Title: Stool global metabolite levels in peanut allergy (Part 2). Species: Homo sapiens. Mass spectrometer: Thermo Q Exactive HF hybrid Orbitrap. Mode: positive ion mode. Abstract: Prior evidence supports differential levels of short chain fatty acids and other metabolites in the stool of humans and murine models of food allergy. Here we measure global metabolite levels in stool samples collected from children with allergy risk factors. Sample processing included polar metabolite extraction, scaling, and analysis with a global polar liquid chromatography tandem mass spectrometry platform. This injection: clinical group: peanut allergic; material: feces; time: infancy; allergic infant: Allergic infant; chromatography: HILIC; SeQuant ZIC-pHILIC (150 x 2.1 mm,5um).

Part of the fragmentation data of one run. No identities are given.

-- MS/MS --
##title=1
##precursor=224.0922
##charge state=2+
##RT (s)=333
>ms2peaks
1. 136.0759[100]
2. 224.0913[81]
3. 178.0864[60]
4. 182.0811[48]
5. 182.0484[47]
6. 91.0549[42]
7. 165.0549[24]
8. 56.0504[21]
9. 119.0494[19]
10. 136.0428[12]
11. 126.0552[11]
12. 107.0492[11]
13. 206.0792[10]
14. 123.0442[8]
15. 95.0496[8]
16. 90.0554[6]
17. 98.0608[6]
18. 178.0526[6]

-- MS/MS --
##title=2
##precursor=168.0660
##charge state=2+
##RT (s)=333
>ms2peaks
1. 150.0551[100]
2. 168.0656[42]
3. 122.0603[14]
4. 94.0657[14]
5. 95.0609[12]
6. 67.0551[8]

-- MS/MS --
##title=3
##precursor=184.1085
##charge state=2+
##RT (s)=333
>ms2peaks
1. 166.0981[100]
2. 184.1098[46]
3. 81.0454[40]
4. 107.0609[20]
5. 125.0711[12]
6. 95.0609[11]
7. 124.0875[9]
8. 80.0504[6]
9. 142.0979[5]

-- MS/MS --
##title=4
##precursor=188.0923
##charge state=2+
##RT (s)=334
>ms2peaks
1. 170.0812[100]
2. 188.0918[74]
3. 128.0708[71]
4. 111.0446[61]
5. 84.0450[47]
6. 129.0551[44]
7. 126.0552[42]
8. 146.0601[41]
9. 60.0452[23]
10. 118.0657[23]
11. 83.0498[23]
12. 142.0863[8]
13. 152.0705[8]
14. 114.0557[8]
15. 100.0765[6]
16. 58.0660[6]
17. 78.4720[6]
18. 152.6552[5]

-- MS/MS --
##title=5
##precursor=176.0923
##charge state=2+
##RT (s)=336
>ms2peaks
1. 120.0658[100]
2. 74.0608[52]
3. 106.0504[52]
4. 102.0556[46]
5. 158.0816[35]
6. 56.0504[30]
7. 60.0454[17]
8. 130.0867[15]
9. 176.0920[12]
10. 57.0344[7]
11. 71.0501[7]
12. 116.0715[5]
13. 78.5521[4]

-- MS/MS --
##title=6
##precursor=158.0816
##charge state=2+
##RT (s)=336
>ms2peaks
1. 112.0762[100]
2. 158.0815[96]
3. 70.0659[64]
4. 140.0706[49]
5. 96.0813[38]
6. 81.0343[36]
7. 98.0607[20]
8. 116.0708[14]
9. 84.0451[11]
10. 81.0580[7]
11. 94.0657[4]
12. 122.0602[4]

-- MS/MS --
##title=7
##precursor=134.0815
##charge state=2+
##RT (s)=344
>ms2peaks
1. 116.0709[100]
2. 92.0713[73]
3. 74.0608[43]
4. 56.0504[15]
5. 60.0453[10]
6. 134.0819[9]

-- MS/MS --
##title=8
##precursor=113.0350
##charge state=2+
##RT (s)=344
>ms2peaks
1. 95.0610[100]
2. 113.0350[64]
3. 70.0296[24]
4. 96.0086[16]
5. 68.0503[12]

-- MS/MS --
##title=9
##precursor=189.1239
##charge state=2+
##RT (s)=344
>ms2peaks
1. 72.0816[100]
2. 86.0972[39]
3. 55.0552[11]
4. 189.1234[11]
5. 171.0857[10]
6. 130.0588[4]

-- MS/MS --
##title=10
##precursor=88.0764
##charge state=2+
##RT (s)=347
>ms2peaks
1. 70.0659[100]
2. 88.0764[77]
3. 71.0499[14]
4. 53.0395[7]

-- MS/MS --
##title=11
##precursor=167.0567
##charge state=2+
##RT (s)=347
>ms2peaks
1. 167.0562[100]
2. 134.0476[36]
3. 110.0354[31]
4. 109.0526[15]
5. 55.0300[6]
6. 82.0406[5]
7. 108.0450[3]
8. 124.0508[3]
9. 135.0558[3]
10. 128.0453[2]

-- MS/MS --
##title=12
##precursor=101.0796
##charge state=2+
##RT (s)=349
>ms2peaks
1. 101.0796[100]
2. 57.0537[7]
3. 56.0504[5]
4. 83.0692[3]
5. 59.0612[1]
6. 71.7746[1]
7. 107.8722[1]
8. 78.1944[1]
9. 78.2236[1]
10. 108.7751[1]
11. 78.0255[1]
12. 56.0585[1]
13. 86.3562[1]
14. 81.6655[1]
15. 89.6477[1]
16. 74.7120[1]
17. 74.7914[1]
18. 58.9326[1]

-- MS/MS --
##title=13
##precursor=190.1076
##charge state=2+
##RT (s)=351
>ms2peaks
1. 144.1022[100]
2. 102.0920[30]
3. 85.0655[29]
4. 84.0816[23]
5. 148.0971[19]
6. 190.1077[14]
7. 172.0972[12]
8. 67.0551[9]
9. 57.0708[5]
10. 126.0918[5]

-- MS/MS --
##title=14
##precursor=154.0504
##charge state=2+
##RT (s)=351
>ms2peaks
1. 154.0497[100]
2. 95.0610[34]
3. 126.0552[10]
4. 112.0874[7]
5. 136.0869[7]
6. 113.0351[6]
7. 108.0449[5]
8. 110.0605[5]
9. 95.0247[4]
10. 136.0506[4]
11. 68.0140[3]
12. 96.0448[2]
13. 68.0502[2]

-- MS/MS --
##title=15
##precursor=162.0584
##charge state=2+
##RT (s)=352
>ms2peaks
1. 162.0582[100]
2. 116.0532[73]
3. 100.0762[42]
4. 74.0067[35]
5. 120.0118[33]
6. 102.0812[22]
7. 101.0795[14]
8. 145.0322[7]
9. 70.0660[7]
10. 73.0114[5]
11. 120.0658[4]
12. 56.0503[3]
13. 106.0502[3]

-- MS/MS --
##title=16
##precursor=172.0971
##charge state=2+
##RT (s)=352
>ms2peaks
1. 172.0968[100]
2. 126.0917[67]
3. 84.0815[30]
4. 130.0613[7]
5. 86.0606[6]
6. 114.0668[6]
7. 144.1018[4]

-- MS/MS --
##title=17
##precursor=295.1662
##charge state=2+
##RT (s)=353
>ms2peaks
1. 295.1654[100]
2. 84.0815[14]
3. 130.0865[9]
4. 150.0777[8]
5. 96.0450[8]
6. 67.0550[3]
7. 200.1279[2]
8. 225.1242[2]
9. 85.0656[1]
10. 154.1227[1]
11. 86.0973[1]
12. 277.1512[1]
13. 71.0500[1]
14. 88.0765[1]

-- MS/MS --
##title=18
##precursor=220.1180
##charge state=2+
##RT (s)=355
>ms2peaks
1. 90.0556[100]
2. 220.1181[92]
3. 202.1075[52]
4. 184.0967[30]
5. 174.1127[17]
6. 116.0344[14]
7. 85.0656[9]
8. 70.0297[8]
9. 103.0763[8]
10. 67.0552[7]
11. 72.0454[7]
12. 124.0762[6]
13. 98.0242[6]
14. 57.0707[6]
15. 95.0496[5]

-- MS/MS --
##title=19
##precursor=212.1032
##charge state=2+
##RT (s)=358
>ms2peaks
1. 124.0871[100]
2. 166.0986[50]
3. 109.0764[50]
4. 170.0923[44]
5. 58.0660[32]
6. 72.0816[26]
7. 90.0919[21]
8. 123.0113[19]
9. 96.0688[18]
10. 83.0612[18]
11. 98.0601[16]
12. 166.0846[14]
13. 194.0928[12]
14. 88.0761[10]
15. 168.0683[9]
16. 168.1125[9]
17. 184.0967[9]
18. 97.0287[9]

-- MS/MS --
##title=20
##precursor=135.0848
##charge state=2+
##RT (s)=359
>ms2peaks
1. 117.0746[100]
2. 93.0745[29]
3. 73.0657[22]
4. 92.0712[18]
5. 75.0643[17]
6. 74.0609[8]
7. 57.0540[7]
8. 78.5875[6]
9. 82.1230[5]
10. 82.1176[5]
11. 98.9289[5]
12. 85.8966[5]
13. 82.1467[5]
14. 135.0849[5]
15. 86.3594[5]
16. 96.2235[5]
17. 78.6148[5]
18. 85.8410[4]

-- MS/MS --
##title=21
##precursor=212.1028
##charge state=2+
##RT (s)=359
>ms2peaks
1. 124.0871[100]
2. 109.0764[48]
3. 166.0985[46]
4. 170.0925[40]
5. 58.0661[32]
6. 72.0817[25]
7. 96.0687[23]
8. 83.0611[20]
9. 90.0921[17]
10. 123.0109[17]
11. 98.0605[15]
12. 97.0286[13]
13. 95.0608[13]
14. 166.0846[12]
15. 194.0794[11]
16. 68.0503[11]
17. 86.0605[10]
18. 168.1124[8]

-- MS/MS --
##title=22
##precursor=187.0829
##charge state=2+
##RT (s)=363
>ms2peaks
1. 115.0506[100]
2. 144.0768[52]
3. 170.0563[15]
4. 99.0558[14]

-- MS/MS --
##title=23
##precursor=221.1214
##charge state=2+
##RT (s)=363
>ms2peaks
1. 221.1216[100]
2. 90.0556[71]
3. 203.1109[53]
4. 91.0589[35]
5. 185.1003[34]
6. 116.0345[8]
7. 70.0295[8]
8. 117.0379[7]
9. 72.0452[6]
10. 125.0792[6]
11. 98.0242[5]
12. 68.0583[5]
13. 85.0654[4]

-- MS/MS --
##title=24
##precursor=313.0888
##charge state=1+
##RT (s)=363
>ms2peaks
1. 313.0895[100]
2. 121.0289[1]

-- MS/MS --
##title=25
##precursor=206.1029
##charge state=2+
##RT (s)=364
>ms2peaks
1. 170.0813[100]
2. 128.0709[42]
3. 188.0921[34]
4. 111.0446[24]
5. 126.0551[23]
6. 83.0500[21]
7. 84.0452[16]
8. 146.0812[10]
9. 82.0659[8]
10. 206.1029[6]
11. 60.0455[6]
12. 110.0607[6]
13. 55.0553[6]

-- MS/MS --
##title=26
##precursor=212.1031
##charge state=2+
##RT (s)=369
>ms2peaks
1. 109.0766[100]
2. 124.0871[99]
3. 166.0982[76]
4. 98.0605[62]
5. 58.0660[61]
6. 170.0923[58]
7. 110.0717[54]
8. 72.0816[47]
9. 96.0687[45]
10. 194.0774[44]
11. 97.0289[42]
12. 86.0603[41]
13. 156.0768[32]
14. 123.0111[31]
15. 90.0921[31]
16. 95.0611[28]
17. 83.0611[26]
18. 168.1124[24]

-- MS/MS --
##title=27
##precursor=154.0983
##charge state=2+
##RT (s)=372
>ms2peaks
1. 95.0610[100]
2. 154.0978[60]
3. 126.0553[30]
4. 112.0875[24]
5. 136.0868[22]
6. 108.0450[14]
7. 110.0603[14]
8. 96.0450[6]
9. 68.0503[5]

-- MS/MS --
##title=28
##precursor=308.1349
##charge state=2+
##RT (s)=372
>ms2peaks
1. 127.0393[100]
2. 129.0550[85]
3. 273.0969[81]
4. 69.0343[68]
5. 109.0288[67]
6. 175.0604[56]
7. 81.0342[51]
8. 111.0445[48]
9. 165.0759[47]
10. 147.0652[30]
11. 83.0497[28]
12. 85.0294[19]
13. 99.0448[15]
14. 255.0869[14]
15. 53.0396[13]
16. 191.0710[11]
17. 55.0552[9]
18. 87.0449[9]

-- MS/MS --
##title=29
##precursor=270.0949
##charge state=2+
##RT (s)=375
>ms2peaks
1. 270.0949[100]
2. 180.0631[7]
3. 252.0857[1]
4. 234.0730[1]
5. 185.0421[1]
6. 252.1240[1]

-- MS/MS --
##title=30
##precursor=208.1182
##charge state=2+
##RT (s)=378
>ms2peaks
1. 113.0602[100]
2. 190.1075[41]
3. 112.0762[34]
4. 60.0453[34]
5. 146.0602[26]
6. 208.1178[23]
7. 172.0972[15]
8. 114.0554[15]
9. 166.1074[11]
10. 130.0864[9]
11. 86.0606[8]
12. 67.0551[8]
13. 154.0863[6]
14. 95.0496[6]
15. 102.0551[6]
16. 72.0450[6]
17. 82.0658[5]
18. 56.0503[5]
